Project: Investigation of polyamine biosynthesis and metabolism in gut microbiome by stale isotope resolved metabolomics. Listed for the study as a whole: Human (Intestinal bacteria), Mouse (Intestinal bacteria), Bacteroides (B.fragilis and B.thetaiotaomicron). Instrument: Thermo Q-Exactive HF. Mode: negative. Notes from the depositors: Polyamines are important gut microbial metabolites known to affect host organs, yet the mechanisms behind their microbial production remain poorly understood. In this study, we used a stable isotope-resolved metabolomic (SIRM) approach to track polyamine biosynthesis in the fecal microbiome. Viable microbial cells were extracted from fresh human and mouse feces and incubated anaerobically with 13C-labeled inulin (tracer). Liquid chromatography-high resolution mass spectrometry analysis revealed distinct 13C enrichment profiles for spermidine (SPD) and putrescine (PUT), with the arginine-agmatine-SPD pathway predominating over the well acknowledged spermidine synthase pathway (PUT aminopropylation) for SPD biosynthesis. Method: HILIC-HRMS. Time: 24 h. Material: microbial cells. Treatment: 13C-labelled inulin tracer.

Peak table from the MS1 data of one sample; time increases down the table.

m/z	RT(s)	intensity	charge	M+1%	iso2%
294.901	1204	5.5e6	-	-	-
277.922	1204	4.7e6	1	3	-
162.957	1204	2.6e6	-	-	-
440.856	1204	2.5e6	-	-	-
367.879	1204	2.2e6	-	-	-
612.791	1204	2.1e6	1	8	3
312.911	1204	1.9e6	1	4	-
506.828	1204	1.7e6	-	-	-
546.820	1204	1.0e6	-	-	-
187.953	1204	1.0e6	-	-	-
449.857	1204	8.7e5	1	5	-
718.754	1204	7.7e5	-	-	-
824.718	1204	6.7e5	-	-	-
559.809	1204	4.8e5	-	-	-
359.888	1204	4.7e5	-	-	-
256.924	1204	4.6e5	-	-	-
315.055	1204	4.0e5	-	-	-
392.886	1204	4.0e5	-	-	-
272.919	1204	2.1e6	-	-	-
343.893	1204	1.9e6	1	5	2
286.922	1204	1.5e6	-	-	-
489.849	1204	4.7e5	-	-	-
579.805	1204	3.7e5	-	-	-
80.009	1204	3.7e5	-	-	-
68.994	1204	1.4e6	-	-	-
60.007	1204	3.7e5	-	-	-
206.947	1205	6.5e6	1	2	1
347.883	1205	2.7e6	-	-	-
165.038	1205	1.3e6	-	-	-
484.846	1205	5.3e5	-	-	-
162.957	1206	2.0e6	-	-	-
171.958	1206	8.6e6	-	-	-
61.995	1206	1.1e6	-	-	-
59.012	1207	4.7e5	-	-	-
84.007	1209	1.1e6	1	3	-
80.009	1209	8.4e5	-	-	-
166.955	1209	9.0e6	-	-	-
91.020	1209	6.2e6	1	3	3
144.973	1209	5.5e6	-	-	-
61.994	1209	2.7e6	-	-	-
61.986	1209	1.5e6	1	7	-
65.012	1209	9.1e5	-	-	-
59.012	1209	7.4e5	-	-	-
74.994	1209	6.6e5	-	-	-
147.960	1209	6.4e5	-	-	-
84.988	1209	6.3e5	-	-	-
102.987	1209	3.6e5	-	-	-
144.973	1212	4.0e6	-	-	-
115.074	1212	1.8e6	-	-	-
68.994	1212	1.6e6	-	-	-
165.038	1212	1.4e6	-	-	-
59.012	1212	5.2e5	-	-	-
122.965	1213	9.1e6	-	-	-
166.955	1213	3.6e6	-	-	-
144.973	1216	2.8e6	-	-	-
144.973	1217	2.3e6	-	-	-
101.058	1217	2.3e6	-	-	-
61.994	1217	2.3e6	-	-	-
61.986	1217	1.7e6	-	-	-
146.963	1219	4.0e5	-	-	-
59.012	1219	3.7e5	-	-	-
91.020	1220	4.7e6	-	-	-
144.973	1220	1.3e6	-	-	-
68.994	1220	1.2e6	-	-	-
59.012	1221	4.9e5	-	-	-
146.963	1221	4.3e5	-	-	-
101.058	1223	1.1e6	-	-	-
62.995	1223	1.0e6	-	-	-
59.012	1223	4.4e5	-	-	-
116.957	1224	8.1e5	-	-	-
91.020	1227	3.7e6	-	-	-
116.957	1227	1.7e6	-	-	-
115.074	1227	1.1e6	-	-	-
138.939	1227	4.5e5	-	-	-
59.012	1227	3.6e5	-	-	-
100.983	1229	2.9e6	-	-	-
91.020	1230	4.6e6	-	-	-
116.957	1230	3.3e6	-	-	-
115.074	1230	1.8e6	-	-	-
84.007	1230	5.5e5	-	-	-
59.012	1230	4.5e5	-	-	-
61.995	1230	1.0e6	-	-	-
160.947	1230	7.5e5	-	-	-
91.020	1232	6.9e6	1	2	3
100.983	1232	3.4e6	-	-	-
101.058	1232	2.7e6	1	6	-
61.994	1232	2.5e6	-	-	-
93.032	1232	9.3e5	-	-	-
87.043	1232	8.0e5	-	-	-
94.978	1232	6.2e5	-	-	-
118.955	1232	5.9e5	-	-	-
138.939	1232	5.7e5	-	-	-
182.929	1232	4.1e5	-	-	-
74.989	1232	3.8e5	-	-	-
116.957	1232	8.5e6	-	-	-
61.994	1232	2.7e6	-	-	-
61.986	1232	2.3e6	1	4	-
68.994	1232	2.2e6	-	-	-
72.967	1232	1.4e6	-	-	-
65.012	1232	9.7e5	-	-	-
59.012	1232	7.9e5	-	-	-
121.027	1232	5.8e5	-	-	-
96.967	1232	5.6e5	-	-	-
143.105	1232	5.2e5	-	-	-
73.027	1232	4.2e5	-	-	-
92.019	1232	4.1e5	1	5	-
154.913	1235	3.6e5	-	-	-
61.986	1235	1.3e6	-	-	-
116.957	1236	8.7e6	-	-	-
91.020	1238	5.3e6	1	2	-
72.967	1238	2.0e6	-	-	-
101.058	1238	1.9e6	-	-	-
115.074	1238	1.6e6	-	-	-
68.994	1238	1.6e6	-	-	-
61.986	1238	1.4e6	-	-	-
118.955	1238	8.3e5	-	-	-
87.043	1238	6.5e5	-	-	-
65.012	1238	5.6e5	-	-	-
59.012	1238	5.1e5	-	-	-
121.027	1238	4.7e5	-	-	-
61.995	1239	1.2e6	-	-	-
115.074	1240	9.2e5	-	-	-
100.983	1240	7.5e5	-	-	-
154.913	1240	6.0e5	-	-	-
115.074	1241	1.2e6	-	-	-
118.955	1241	6.3e5	-	-	-
154.913	1244	1.4e6	-	-	-
236.859	1244	1.3e6	-	-	-
220.885	1244	4.0e5	-	-	-
216.913	1244	3.8e5	-	-	-
68.994	1245	1.2e6	-	-	-
165.038	1245	1.3e6	-	-	-
91.020	1245	4.7e6	-	-	-
160.947	1245	3.3e6	1	3	8
72.968	1245	2.3e6	-	-	-
198.903	1245	1.5e6	-	-	-
115.074	1245	1.4e6	-	-	-
93.032	1245	6.1e5	-	-	-
65.012	1245	5.9e5	-	-	-
59.012	1245	5.6e5	-	-	-
101.059	1246	1.2e6	-	-	-
72.968	1247	2.0e6	-	-	-
61.986	1247	1.1e6	-	-	-
118.955	1247	9.5e5	-	-	-
59.012	1248	5.3e5	-	-	-
61.995	1248	7.8e5	-	-	-
61.994	1249	1.9e6	-	-	-
115.074	1249	1.6e6	-	-	-
154.913	1249	1.3e6	-	-	-
121.027	1249	5.9e5	-	-	-
138.939	1249	4.4e5	-	-	-
59.012	1249	4.2e5	-	-	-
91.020	1250	3.1e6	-	-	-
72.967	1251	2.0e6	-	-	-
167.994	1251	1.2e6	1	6	-
93.032	1251	8.3e5	1	6	-
116.957	1253	7.7e6	-	-	-
68.994	1253	1.0e6	-	-	-
87.043	1253	4.1e5	-	-	-
167.994	1253	9.0e5	-	-	-
101.058	1254	1.5e6	-	-	-
115.074	1254	1.0e6	-	-	-
68.994	1254	1.1e6	-	-	-
93.032	1254	5.2e5	-	-	-
61.994	1255	1.0e6	-	-	-
91.020	1258	2.9e6	-	-	-
68.994	1259	9.5e5	-	-	-
121.027	1260	5.0e5	-	-	-
143.105	1260	4.1e5	-	-	-
91.020	1260	4.2e6	-	-	-
116.957	1260	3.4e6	-	-	-
61.994	1260	1.7e6	-	-	-
61.986	1260	1.5e6	-	-	-
101.058	1260	1.5e6	-	-	-
68.994	1260	1.2e6	-	-	-
115.074	1260	1.2e6	-	-	-
87.043	1260	5.5e5	-	-	-
93.032	1260	5.5e5	-	-	-
84.007	1260	4.9e5	-	-	-
59.012	1260	4.6e5	-	-	-
166.991	1294	2.5e6	-	-	-
166.991	1298	2.2e6	-	-	-
166.991	1302	3.4e6	-	-	-
166.991	1312	3.9e6	-	-	-
166.991	1315	4.9e6	-	-	-
